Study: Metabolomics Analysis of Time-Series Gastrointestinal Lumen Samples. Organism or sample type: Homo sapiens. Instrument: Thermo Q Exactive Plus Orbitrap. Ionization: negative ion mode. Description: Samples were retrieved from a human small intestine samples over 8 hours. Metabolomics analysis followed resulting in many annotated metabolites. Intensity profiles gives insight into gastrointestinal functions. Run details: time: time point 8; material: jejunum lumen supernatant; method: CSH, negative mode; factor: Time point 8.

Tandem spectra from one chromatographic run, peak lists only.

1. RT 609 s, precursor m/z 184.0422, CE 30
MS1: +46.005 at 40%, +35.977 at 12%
76.9685 5
78.9842 1
94.9789 4
112.0967 1
148.0218 1
166.0315 10
177.1109 1
182.0264 2
184.0422 100

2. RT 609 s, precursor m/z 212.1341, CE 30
92.0491 29
136.0424 20
141.0001 37
146.0961 47
148.1117 100
156.0111 21

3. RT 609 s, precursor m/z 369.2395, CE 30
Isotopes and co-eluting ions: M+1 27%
122.4865 97
127.9368 89
179.2771 100
199.1644 95

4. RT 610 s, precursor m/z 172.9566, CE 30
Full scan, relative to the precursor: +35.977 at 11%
154.9458 100
172.9565 20

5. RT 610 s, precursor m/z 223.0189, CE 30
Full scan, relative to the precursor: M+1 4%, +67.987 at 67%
99.0049 5
141.0154 100
141.0521 3

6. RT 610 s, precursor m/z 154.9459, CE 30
72.9915 19
73.0280 2
94.9789 1
136.9355 1
154.9459 100

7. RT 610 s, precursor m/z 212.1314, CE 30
92.0490 32
134.0267 6
136.0423 25
141.0000 33
146.0959 48
148.1117 100
156.0109 20

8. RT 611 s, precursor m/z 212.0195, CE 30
92.0491 34
134.0267 7
136.0423 25
140.9999 31
146.0960 45
148.1116 100
156.0110 23

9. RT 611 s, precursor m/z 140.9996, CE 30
81.2721 99
107.9907 100
117.1180 86

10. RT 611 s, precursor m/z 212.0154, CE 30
92.0490 30
134.0264 7
136.0421 24
141.0000 35
146.0960 49
148.1117 100
156.0112 24

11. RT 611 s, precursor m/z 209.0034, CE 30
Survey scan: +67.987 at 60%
76.9687 3
84.9890 3
126.9997 100
127.0363 4
141.0154 23
166.9827 4
191.0555 8
203.0833 3

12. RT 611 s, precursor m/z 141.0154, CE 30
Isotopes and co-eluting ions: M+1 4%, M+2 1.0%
72.6216 88
85.4887 96
98.5194 100
125.6017 99

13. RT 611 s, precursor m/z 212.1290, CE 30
92.0490 31
134.0267 6
136.0422 25
140.9999 35
146.0959 48
148.1117 100
156.0112 23

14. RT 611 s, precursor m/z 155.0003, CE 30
72.9916 100
73.0278 10
154.9999 9

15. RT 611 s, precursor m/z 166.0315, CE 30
76.9685 93
166.0319 100

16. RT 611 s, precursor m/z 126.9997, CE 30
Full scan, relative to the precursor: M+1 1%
122.6538 100

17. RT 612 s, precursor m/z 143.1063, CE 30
133.8320 16
143.1061 100

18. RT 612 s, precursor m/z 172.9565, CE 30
76.9685 2
154.9459 100
172.9566 20

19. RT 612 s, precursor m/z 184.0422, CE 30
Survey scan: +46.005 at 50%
76.9684 6
78.9841 1
80.9534 1
94.9790 3
102.0539 1
118.0474 1
148.0214 1
166.0314 10
182.0265 3
184.0422 100

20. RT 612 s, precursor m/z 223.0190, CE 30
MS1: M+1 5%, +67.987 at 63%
99.0048 4
141.0154 100
141.0512 5

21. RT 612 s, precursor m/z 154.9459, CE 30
71.0628 1
72.9916 15
73.0280 2
154.9459 100

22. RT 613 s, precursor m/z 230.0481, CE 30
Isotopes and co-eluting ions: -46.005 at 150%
70.1096 49
73.4163 45
101.2448 41
184.0435 48
200.0227 100

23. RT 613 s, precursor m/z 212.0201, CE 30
92.0491 29
136.0424 23
141.0000 28
146.0961 45
148.1117 100
156.0111 22

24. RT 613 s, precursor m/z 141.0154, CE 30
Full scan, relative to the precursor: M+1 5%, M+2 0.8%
70.0235 99
78.8559 94
81.7427 100
96.3571 95

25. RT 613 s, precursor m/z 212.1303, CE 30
92.0490 32
134.0266 6
136.0421 22
140.9999 33
146.0960 45
148.1116 100
156.0108 20

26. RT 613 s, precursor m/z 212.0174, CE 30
92.0490 28
134.0273 4
136.0423 24
140.9999 33
146.0960 46
148.1117 100
156.0110 24

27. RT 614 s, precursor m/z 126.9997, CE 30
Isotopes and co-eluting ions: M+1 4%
70.3271 95
97.2051 100
109.8224 99

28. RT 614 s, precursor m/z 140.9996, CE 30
74.0786 100
82.4743 99
84.3923 98

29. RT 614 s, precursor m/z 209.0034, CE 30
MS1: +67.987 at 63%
76.9684 8
84.9893 3
99.0050 3
126.9998 100
141.0156 22
166.9827 5
191.0557 5

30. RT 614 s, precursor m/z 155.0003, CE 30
72.9916 100
73.0276 10
111.0787 6
